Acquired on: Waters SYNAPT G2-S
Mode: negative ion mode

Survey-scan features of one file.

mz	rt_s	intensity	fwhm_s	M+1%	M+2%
297.098	250	7.5e2	4	-	-
307.129	250	6.1e2	5	-	-
404.210	250	2.3e2	5	-	-
204.008	250	2.3e2	5	-	-
263.129	251	3.0e3	4	-	-
219.139	251	1.3e3	4	-	-
139.076	251	9.8e2	6	-	-
199.098	251	9.5e2	7	-	-
289.129	251	7.1e2	4	-	-
252.034	251	7.0e2	17	-	-
405.214	251	6.7e2	4	-	-
240.124	251	3.2e2	11	-	-
332.118	251	3.1e2	21	-	-
519.151	251	2.1e2	7	-	-
489.140	252	2.4e3	5	27	-
201.113	252	1.1e3	5	-	-
215.129	252	7.7e2	7	-	-
325.093	252	4.5e2	7	-	-
455.153	252	4.2e2	6	-	-
223.061	252	2.9e2	5	-	-
379.013	252	2.6e2	15	-	-
373.186	252	2.4e2	5	-	-
173.082	253	2.8e3	5	-	-
129.092	253	1.3e3	5	-	-
377.182	253	1.2e3	6	-	-
282.096	253	9.9e2	6	-	-
515.088	253	7.1e2	15	-	-
236.091	253	5.2e2	6	-	-
304.079	253	3.6e2	5	-	-
350.999	253	3.2e2	5	-	-
253.019	253	3.0e2	14	-	-
443.193	253	2.8e2	10	-	-
269.068	255	1.4e3	22	-	-
251.129	255	1.3e3	5	-	-
371.172	255	1.3e3	5	-	-
243.124	255	9.2e2	6	-	-
342.182	255	5.2e2	5	-	-
265.145	255	3.4e2	14	-	-
283.062	255	3.3e2	6	-	-
391.150	255	3.2e2	14	-	-
265.109	255	3.0e2	8	-	-
259.027	255	3.0e2	10	-	-
622.280	255	2.8e2	8	-	-
429.185	255	2.6e2	9	-	-
395.169	255	2.3e2	17	-	-
194.082	256	4.2e3	5	-	-
389.146	256	4.0e3	5	-	-
278.104	256	1.1e3	6	-	-
403.199	256	3.9e2	9	-	-
448.221	256	3.2e2	5	-	-
225.114	256	3.2e2	5	-	-
381.156	256	3.1e2	7	-	-
346.132	256	2.9e2	19	-	-
349.149	256	2.4e2	11	-	-
349.164	256	2.4e2	8	-	-
311.057	257	3.0e3	6	21	8
184.098	257	1.5e3	8	13	-
268.038	257	1.4e3	4	-	-
347.172	257	1.3e3	4	-	-
473.110	257	1.2e3	3	-	-
359.172	257	1.2e3	7	19	-
736.158	257	7.7e2	4	49	-
615.073	257	6.4e2	4	-	-
539.083	257	4.1e2	4	-	-
291.067	257	3.5e2	4	-	-
315.181	257	3.2e2	8	-	-
295.156	257	3.1e2	7	-	-
239.034	257	2.1e2	6	-	-
171.103	258	4.2e3	4	11	-
361.152	258	2.9e3	5	26	-
268.156	258	1.2e3	5	21	-
926.275	258	4.6e2	4	-	-
339.205	258	4.2e2	4	-	-
626.226	258	3.8e2	11	-	-
127.112	258	3.3e2	4	-	-
138.028	258	3.2e2	13	-	-
463.199	258	2.5e2	4	-	-
449.203	258	2.2e2	16	-	-
254.140	259	4.1e3	4	12	-
793.366	259	3.3e3	4	-	-
215.130	259	9.4e2	4	-	-
153.092	259	9.1e2	5	-	-
515.147	259	7.9e2	4	-	-
485.113	259	5.3e2	9	-	-
604.244	259	4.7e2	10	54	-
259.108	259	3.8e2	4	-	-
676.243	259	3.0e2	8	-	-
638.149	259	3.0e2	27	-	-
461.075	259	2.7e2	10	-	-
230.082	259	2.6e2	6	-	-
521.167	259	2.2e2	10	-	-
454.178	260	8.5e2	9	-	-
345.155	260	6.7e2	10	-	-
219.065	260	6.1e2	5	-	-
322.130	260	4.5e2	10	-	-
242.999	260	3.8e2	7	-	-
323.061	260	3.7e2	16	-	-
259.156	260	2.4e2	9	-	-
264.126	260	2.4e2	5	-	-
443.148	260	2.2e2	13	-	-
137.024	261	2.9e3	7	-	-
243.081	261	1.9e3	4	-	-
413.108	261	8.2e2	5	-	-
441.178	261	4.8e2	9	-	-
209.093	261	4.7e2	4	-	-
236.086	261	3.5e2	5	-	-
203.081	261	2.8e2	29	-	-
543.049	261	2.4e2	16	-	-
284.151	262	2.1e3	4	-	-
277.130	262	1.5e3	5	-	-
199.097	262	1.3e3	6	-	-
347.135	262	1.0e3	5	-	-
385.151	262	1.0e3	6	24	-
292.117	262	9.5e2	6	-	-
113.024	262	7.3e2	7	-	-
157.124	262	5.8e2	4	-	-
280.119	262	4.1e2	8	-	-
277.165	262	3.9e2	7	-	-
169.087	262	3.7e2	4	-	-
289.003	262	3.2e2	22	-	-
244.999	262	2.8e2	36	-	-
522.241	262	2.4e2	6	-	-
237.114	262	2.3e2	7	-	-
242.142	262	2.2e2	10	-	-
407.186	262	2.1e2	7	-	-
155.107	263	8.4e2	6	-	-
244.156	263	7.7e2	6	-	-
223.062	263	5.8e2	6	-	-
257.101	263	5.3e2	5	-	-
231.160	263	4.6e2	5	-	-
221.080	263	4.1e2	7	-	-
315.086	263	2.5e2	5	-	-
431.226	263	2.1e2	12	-	-
321.156	264	3.1e3	6	-	-
245.139	264	8.4e2	10	-	-
271.155	264	7.0e2	8	-	-
327.109	264	5.1e2	4	-	-
186.114	264	4.9e2	5	-	-
255.160	264	2.4e2	9	-	-
259.031	264	2.2e2	10	-	-
174.956	266	9.5e2	14	-	-
656.300	266	8.4e2	6	74	-
223.098	266	7.8e2	5	-	-
459.095	266	6.8e2	7	24	-
529.136	266	6.1e2	8	-	-
306.138	266	5.6e2	4	-	-
265.146	266	4.7e2	10	-	-
409.210	266	4.5e2	8	-	-
256.119	266	4.4e2	5	-	-
273.075	266	3.6e2	10	-	-
173.118	266	3.5e2	5	-	-
401.144	266	3.0e2	5	-	-
471.094	266	2.8e2	9	-	-
263.128	266	2.5e2	6	-	-
435.224	267	3.6e3	6	-	-
254.103	267	2.2e3	6	-	-
449.110	267	1.3e3	6	-	-
256.155	267	6.4e2	7	-	-
299.188	267	5.5e2	7	-	-
399.169	267	3.6e2	22	-	-
461.202	267	3.2e2	7	-	-
638.140	267	2.3e2	22	-	-
364.172	267	2.1e2	5	-	-
325.167	267	2.1e2	21	-	-
185.118	268	2.1e3	4	-	-
230.140	268	2.0e3	4	-	-
283.119	268	9.5e2	5	-	-
285.171	268	8.6e2	3	17	-
271.117	268	7.7e2	3	-	-
194.046	268	6.2e2	6	-	-
633.292	268	4.9e2	7	126	-
150.055	268	4.4e2	5	-	-
429.177	268	4.2e2	11	-	-
433.205	268	4.1e2	4	-	-
224.093	268	3.5e2	4	-	-
415.196	268	3.0e2	7	-	-
449.143	268	2.9e2	4	-	-
225.113	268	2.6e2	14	-	-
288.127	268	2.5e2	6	-	-
241.144	269	1.0e3	5	-	-
425.145	269	5.4e2	5	-	-
347.126	269	3.9e2	8	-	-
259.028	269	3.2e2	14	-	-
371.136	269	2.8e2	13	-	-
139.077	269	2.4e2	6	-	-
106.066	269	2.2e2	7	-	-
273.171	270	2.4e3	6	21	-
269.139	270	1.4e3	4	-	-
380.176	270	1.2e3	14	17	-
237.125	270	1.2e3	5	-	-
637.142	270	7.8e2	27	-	-
381.133	270	3.9e2	6	-	-
265.107	270	3.7e2	15	-	-
466.102	270	2.6e2	4	-	-
401.183	270	2.4e2	15	-	-
243.124	271	1.9e3	6	15	-
398.114	271	1.7e3	5	16	-
570.280	271	1.1e3	4	-	-
155.107	271	1.0e3	4	-	-
427.198	271	8.2e2	7	-	-
373.151	271	6.6e2	7	-	-
413.077	271	5.1e2	4	-	-
291.091	271	3.8e2	18	-	-
695.178	271	3.8e2	17	-	-
374.158	271	2.9e2	6	-	-
229.017	271	2.2e2	7	-	-
575.275	272	2.2e3	4	-	-
850.446	272	1.9e3	4	39	-
387.166	272	1.3e3	6	19	-
403.163	272	1.3e3	8	-	-
551.272	272	1.2e3	5	-	-
321.011	272	1.2e3	15	-	-
368.081	272	1.2e3	5	-	-
212.002	272	1.2e3	31	-	-
352.113	272	1.0e3	5	-	-
522.202	272	7.7e2	13	39	-
234.974	272	6.9e2	19	-	-
326.114	272	5.4e2	4	-	-
206.155	272	4.8e2	5	-	-
526.039	272	4.5e2	27	-	-
378.156	272	3.7e2	6	-	-
449.197	272	3.7e2	5	-	-
110.033	272	2.4e2	6	-	-
577.122	272	2.3e2	22	-	-
198.113	273	2.1e3	5	-	-
403.160	273	1.1e3	7	-	-
267.124	273	9.4e2	6	12	-
297.041	273	8.7e2	6	24	-
231.123	273	8.4e2	11	-	-
433.114	273	7.8e2	7	-	-
373.187	273	6.9e2	5	-	-
431.192	273	6.1e2	6	-	-
212.093	273	5.6e2	4	-	-
268.641	273	2.3e2	5	-	-
383.172	274	3.3e3	5	19	-
473.074	274	2.9e3	6	-	-
171.102	274	2.0e3	5	-	-
455.276	274	1.6e3	5	-	-
319.141	274	7.9e2	5	-	-
345.157	274	6.7e2	7	-	-
153.092	274	6.0e2	7	-	-
428.167	274	2.6e2	9	-	-
691.195	274	2.1e2	14	-	-
275.067	274	2.1e2	11	-	-
435.224	275	4.2e3	5	20	-
505.100	275	2.7e3	6	27	-
142.123	275	2.7e3	5	-	-
316.071	275	1.6e3	6	12	-
457.187	275	1.2e3	4	-	-
329.067	275	1.2e3	6	33	-
286.040	275	9.7e2	5	-	-
265.120	275	3.8e2	6	-	-
220.097	275	3.8e2	5	-	-
547.018	275	3.7e2	41	-	-
403.201	275	3.0e2	7	-	-
413.185	275	2.5e2	10	-	-
404.170	275	2.4e2	13	-	-
395.165	277	4.2e3	6	24	-
254.101	277	2.8e3	6	-	-
295.130	277	9.1e2	6	-	-
379.145	277	4.1e2	8	-	-
289.167	277	3.9e2	19	-	-
292.126	277	3.3e2	5	-	-
463.205	277	3.1e2	7	-	-
162.023	277	2.3e2	13	-	-
465.198	278	7.7e2	5	-	-
405.213	278	4.0e2	5	-	-
443.191	278	3.1e2	8	-	-
631.241	278	3.1e2	4	-	-
425.184	278	2.3e2	4	-	-
139.112	278	2.2e2	4	-	-
285.171	279	2.0e3	5	-	-
179.071	279	6.5e2	5	-	-
185.118	279	3.7e2	7	-	-
529.066	279	2.3e2	6	-	-
419.098	280	2.1e3	5	-	-
433.207	280	1.1e3	6	-	-
335.147	280	3.3e2	3	-	-
351.001	280	3.1e2	13	-	-
187.097	280	2.3e2	12	-	-
563.178	281	2.2e3	4	33	-
514.234	281	2.0e3	8	33	15
219.139	281	1.5e3	5	-	-
331.117	281	9.6e2	4	-	-
283.137	281	4.7e2	5	-	-
165.092	281	3.9e2	5	-	-
286.165	281	2.5e2	12	-	-
243.103	282	2.4e3	4	-	-
329.101	282	1.6e3	4	15	-
247.059	282	1.5e3	6	-	-
282.135	282	1.4e3	6	-	-
217.123	282	7.4e2	5	-	-
137.097	282	6.4e2	5	-	-
201.113	282	6.3e2	11	-	-
236.092	282	5.5e2	40	-	-
228.079	282	5.3e2	4	-	-
391.071	282	4.7e2	4	-	-
181.087	282	4.2e2	5	-	-
445.208	282	2.8e2	19	-	-
463.184	282	2.7e2	13	-	-
392.079	282	2.2e2	11	-	-
241.108	282	2.2e2	23	-	-
135.046	282	2.2e2	8	-	-
387.202	283	3.6e3	4	17	-
199.097	283	1.5e3	6	-	-
184.098	283	1.3e3	5	-	-
256.156	283	5.0e2	7	-	-
313.166	283	3.1e2	11	-	-
373.151	283	2.5e2	9	-	-
244.155	283	2.4e2	4	-	-
146.961	283	2.3e2	11	-	-
383.171	284	1.4e3	8	-	-
389.146	284	1.3e3	10	-	-
238.108	284	5.9e2	8	-	-
508.222	284	5.1e2	19	-	-
385.114	284	4.0e2	8	-	-
245.139	284	3.6e2	11	-	-
213.113	284	3.1e2	14	-	-
244.998	284	2.5e2	10	-	-
455.191	284	2.5e2	4	-	-
169.123	284	2.4e2	7	-	-
198.113	285	1.9e3	6	-	-
363.166	285	1.5e3	6	-	-
265.144	285	1.0e3	6	-	-
130.966	285	6.8e2	46	-	-
279.135	285	6.2e2	4	-	-
333.191	285	3.0e2	6	-	-
375.166	285	2.9e2	9	-	-
251.126	285	2.4e2	11	-	-
315.100	285	2.2e2	10	-	-
350.995	285	2.1e2	9	-	-
385.187	286	1.7e3	8	18	-
361.187	286	1.2e3	8	-	-
174.956	286	1.2e3	15	-	-
475.089	286	8.9e2	9	-	-
405.175	286	6.2e2	6	-	-
253.145	286	4.9e2	6	-	-
333.133	286	2.2e2	11	-	-
377.197	288	1.7e3	6	24	-
343.084	288	9.3e2	5	-	-
193.035	288	3.4e2	10	-	-
488.159	289	3.6e3	6	28	-
347.171	289	3.4e3	6	20	-
359.116	289	8.5e2	6	-	-
415.160	289	3.7e2	6	-	-
316.123	289	3.6e2	6	-	-
648.301	289	3.1e2	6	-	-
315.181	289	2.2e2	14	-	-
186.113	290	4.1e3	5	7	-
557.134	290	8.8e2	53	-	-
267.160	290	5.8e2	5	-	-
301.148	290	4.5e2	4	-	-
254.101	290	3.9e2	9	-	-
421.115	290	3.8e2	8	-	-
431.193	290	3.7e2	5	-	-
357.120	290	2.4e2	5	-	-
363.215	290	2.2e2	8	-	-
321.155	291	1.1e3	6	15	-
284.151	291	8.3e2	6	-	-
560.306	291	8.2e2	4	-	-
253.017	291	4.8e2	18	-	-
660.251	291	4.8e2	4	-	-
503.142	291	4.8e2	5	-	-
248.989	291	2.6e2	29	-	-
259.027	291	2.6e2	12	-	-
433.208	292	2.5e3	4	22	-
457.142	292	2.4e3	6	21	-
395.169	292	1.5e3	5	14	-
785.338	292	1.4e3	4	50	-
439.161	292	1.3e3	4	30	-
638.269	292	1.3e3	4	33	-
411.166	292	1.2e3	5	-	-
409.161	292	1.2e3	5	-	-
242.139	292	1.2e3	5	-	-
210.077	292	1.1e3	5	-	-
365.018	292	8.5e2	38	-	-
473.112	292	7.8e2	5	-	-
509.163	292	7.0e2	6	-	-
119.035	292	6.4e2	5	-	-
391.197	292	4.4e2	11	-	-
431.146	292	4.2e2	5	-	-
101.024	292	4.2e2	6	-	-
463.159	292	4.1e2	5	-	-
196.097	292	4.1e2	5	-	-
471.164	292	3.7e2	3	-	-
402.997	292	3.6e2	19	-	-
291.091	292	3.1e2	16	-	-
193.122	292	2.8e2	5	-	-
377.183	292	2.4e2	6	-	-
425.182	293	4.2e3	4	19	7
323.161	293	1.6e3	6	-	-
179.055	293	7.0e2	5	-	-
525.127	293	6.3e2	5	-	-
472.166	293	4.5e2	5	-	-
393.157	293	4.3e2	7	-	-
472.102	293	3.6e2	5	-	-
161.046	293	3.4e2	5	-	-
493.141	293	3.0e2	7	-	-
386.999	293	2.8e2	5	-	-
857.181	294	4.6e2	7	-	-
